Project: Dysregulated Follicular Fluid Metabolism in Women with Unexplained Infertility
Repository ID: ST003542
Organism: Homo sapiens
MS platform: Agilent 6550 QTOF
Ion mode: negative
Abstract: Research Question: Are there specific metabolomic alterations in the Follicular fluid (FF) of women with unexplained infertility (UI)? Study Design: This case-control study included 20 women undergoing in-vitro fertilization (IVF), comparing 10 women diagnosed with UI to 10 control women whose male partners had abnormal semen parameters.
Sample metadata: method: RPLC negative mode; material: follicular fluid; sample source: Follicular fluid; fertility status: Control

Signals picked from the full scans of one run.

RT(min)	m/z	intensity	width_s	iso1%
5.73	405.178	1.4e3	26	-
5.73	437.156	1.2e3	10	-
5.73	467.001	1.2e3	23	-
5.73	505.010	1.0e3	24	-
5.73	527.012	9.5e2	38	-
5.73	232.985	9.3e2	41	-
5.73	280.999	9.1e2	15	-
5.73	493.103	8.6e2	38	-
5.73	173.840	7.8e2	78	-
5.73	314.102	7.7e2	18	-
5.73	200.997	6.4e2	26	-
5.73	136.070	5.9e2	26	-
5.73	869.199	5.7e2	24	-
5.73	513.264	5.5e2	15	-
5.73	164.996	5.2e2	24	-
5.73	773.281	4.6e2	18	-
5.78	543.027	2.3e3	61	-
5.78	474.999	1.2e3	27	-
5.78	228.987	1.1e3	28	-
5.78	167.015	1.1e3	33	-
5.78	373.178	9.8e2	33	-
5.78	497.011	9.6e2	18	-
5.78	531.015	8.7e2	21	-
5.78	529.021	7.6e2	30	-
5.78	602.997	7.0e2	29	-
5.78	544.037	6.9e2	14	-
5.78	406.152	6.8e2	20	-
5.78	483.256	5.6e2	23	-
5.78	350.187	5.6e2	9	-
5.78	269.130	5.4e2	47	-
5.83	561.197	3.9e3	57	37
5.83	169.121	1.8e3	18	-
5.83	489.083	1.6e3	33	-
5.83	716.355	1.4e3	18	46
5.83	400.994	1.3e3	59	-
5.83	205.837	1.3e3	178	-
5.83	220.985	1.2e3	18	-
5.83	283.188	1.1e3	34	-
5.83	490.996	1.1e3	29	-
5.83	480.057	1.1e3	55	-
